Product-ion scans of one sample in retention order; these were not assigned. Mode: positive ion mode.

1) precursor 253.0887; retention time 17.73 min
mass/charge	rel. int.
59.061	1000
90.916	23
92.020	38
108.927	627
116.968	474
126.937	127
132.963	175
150.956	36
150.974	26
152.990	21
168.984	476
193.003	30
195.036	428
211.031	48

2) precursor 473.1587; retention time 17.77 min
mass/charge	rel. int.
59.061	33
92.021	35
116.968	1000
134.978	99
152.989	40
195.036	963
196.040	38
237.083	728
238.087	20

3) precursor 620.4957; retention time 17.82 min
mass/charge	rel. int.
57.071	38
68.968	22
71.086	38
85.101	29
92.024	23
116.968	606
134.978	23
195.036	1000
196.040	23
340.394	21
426.466	62

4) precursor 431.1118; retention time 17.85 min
mass/charge	rel. int.
92.021	32
116.968	981
134.979	82
152.989	32
195.036	1000
196.040	25
237.083	787

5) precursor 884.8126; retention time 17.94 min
mass/charge	rel. int.
71.086	22
72.083	46
116.968	145
195.036	185
237.083	138
340.393	46
648.738	1000
649.741	193

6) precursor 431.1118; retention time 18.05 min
mass/charge	rel. int.
116.968	890
134.979	65
152.988	43
195.036	1000
196.040	29
237.083	750
238.086	22

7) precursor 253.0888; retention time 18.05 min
mass/charge	rel. int.
59.061	1000
90.917	25
92.021	28
108.927	597
116.968	448
126.937	103
132.963	151
150.956	32
150.974	32
168.984	442
193.003	29
195.036	413
211.030	54

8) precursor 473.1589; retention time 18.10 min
mass/charge	rel. int.
92.019	24
116.968	1000
134.978	67
152.989	32
195.036	946
196.039	34
237.083	736

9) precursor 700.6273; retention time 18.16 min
mass/charge	rel. int.
55.019	490
57.071	24
71.086	31
73.029	86
85.102	22
87.027	22
89.006	482
92.022	32
115.021	318
143.016	1000
144.019	30
161.026	90
413.308	484
414.311	61
431.320	28
683.599	116
684.601	28

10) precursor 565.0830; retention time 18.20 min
mass/charge	rel. int.
116.968	591
118.984	40
134.978	27
159.015	35
184.856	32
192.897	22
195.036	1000
196.039	21
268.949	65
310.996	58
329.007	99
353.044	23
371.054	700
372.059	33

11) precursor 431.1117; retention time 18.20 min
mass/charge	rel. int.
116.968	884
134.979	62
152.989	41
195.036	1000
237.083	847
238.085	28

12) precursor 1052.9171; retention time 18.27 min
mass/charge	rel. int.
86.097	133
88.937	35
116.968	1000
117.971	108
125.000	82
134.978	34
152.989	27
184.073	745
185.077	52
195.036	990
196.039	232
197.041	37
1052.920	25

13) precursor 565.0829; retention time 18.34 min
mass/charge	rel. int.
116.968	664
118.984	47
134.978	27
159.015	28
184.856	37
192.897	28
195.036	1000
196.039	27
268.949	80
310.996	53
329.007	98
353.043	25
371.054	690
372.058	29

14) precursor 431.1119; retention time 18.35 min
mass/charge	rel. int.
92.021	39
116.968	884
134.979	57
152.989	38
195.036	1000
237.083	793
238.086	23

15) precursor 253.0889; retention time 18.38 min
mass/charge	rel. int.
59.061	1000
90.917	34
108.927	691
116.968	466
126.937	125
132.963	189
150.955	36
150.974	29
168.984	536
193.003	28
195.036	406
211.031	56

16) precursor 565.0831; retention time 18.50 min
mass/charge	rel. int.
116.968	580
118.984	33
134.978	25
159.015	29
184.856	31
195.036	1000
196.040	25
268.950	74
310.996	55
329.007	78
353.044	26
371.054	572
372.058	36

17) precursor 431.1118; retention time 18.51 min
mass/charge	rel. int.
116.968	914
134.979	60
152.989	43
195.036	1000
196.040	25
237.083	737
238.085	27

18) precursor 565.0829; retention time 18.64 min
mass/charge	rel. int.
116.968	577
118.984	39
159.015	35
184.856	29
195.036	1000
196.039	22
268.950	64
310.996	54
329.007	92
353.044	32
371.054	525
372.057	21

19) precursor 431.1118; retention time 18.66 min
mass/charge	rel. int.
92.021	27
116.968	882
134.979	54
152.989	36
195.036	1000
196.040	21
237.083	680

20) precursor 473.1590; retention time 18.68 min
mass/charge	rel. int.
116.968	948
134.979	71
152.989	32
195.036	1000
237.083	897
238.086	34

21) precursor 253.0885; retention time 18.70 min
mass/charge	rel. int.
59.061	1000
90.916	43
92.024	33
108.927	909
116.968	534
126.937	160
132.963	219
150.956	44
150.974	43
168.984	685
193.003	43
195.036	433
211.030	78

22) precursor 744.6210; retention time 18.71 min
mass/charge	rel. int.
57.071	40
58.066	21
69.070	21
71.086	22
92.018	30
92.024	64
116.968	550
184.074	53
195.036	926
282.315	68
296.331	27
550.592	1000
551.596	184

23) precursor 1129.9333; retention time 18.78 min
mass/charge	rel. int.
86.097	133
125.000	83
184.073	1000
185.077	52
195.036	21
520.340	294
521.343	104

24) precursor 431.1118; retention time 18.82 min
mass/charge	rel. int.
116.968	850
134.978	50
152.989	36
195.036	1000
196.039	29
237.083	736
238.086	27

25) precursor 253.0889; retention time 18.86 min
mass/charge	rel. int.
59.061	1000
108.927	493
116.968	499
126.937	86
132.963	108
150.957	27
150.974	27
168.984	344
193.003	29
195.036	427
211.030	55

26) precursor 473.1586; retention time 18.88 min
mass/charge	rel. int.
59.061	23
92.021	69
116.968	1000
134.979	58
152.989	22
195.036	975
196.040	50
237.083	902
238.086	22

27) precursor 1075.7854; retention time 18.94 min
mass/charge	rel. int.
80.948	21
81.071	27
92.021	41
95.086	30
97.975	40
217.018	467
577.518	38
599.502	30
625.513	32
881.756	1000
882.758	213

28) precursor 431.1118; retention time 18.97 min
mass/charge	rel. int.
116.968	977
134.979	60
152.989	32
195.036	1000
196.040	28
237.083	691
238.086	26

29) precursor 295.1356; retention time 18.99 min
mass/charge	rel. int.
59.061	40
69.070	40
71.086	24
79.055	27
81.070	23
90.977	50
92.023	23
93.070	49
95.086	31
105.070	26
109.102	23
116.968	874
158.964	27
195.036	1000
219.994	27
237.083	750
277.216	99

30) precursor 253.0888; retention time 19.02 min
mass/charge	rel. int.
59.061	1000
90.916	39
108.927	805
116.968	529
126.937	136
132.963	189
150.956	27
150.973	32
168.984	656
193.003	25
195.036	443
211.031	89

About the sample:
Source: Homo sapiens
MS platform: Q-Exactive MS
Study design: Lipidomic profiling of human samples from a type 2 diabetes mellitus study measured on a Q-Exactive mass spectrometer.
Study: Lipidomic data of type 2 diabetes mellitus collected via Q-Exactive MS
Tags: metabolomics
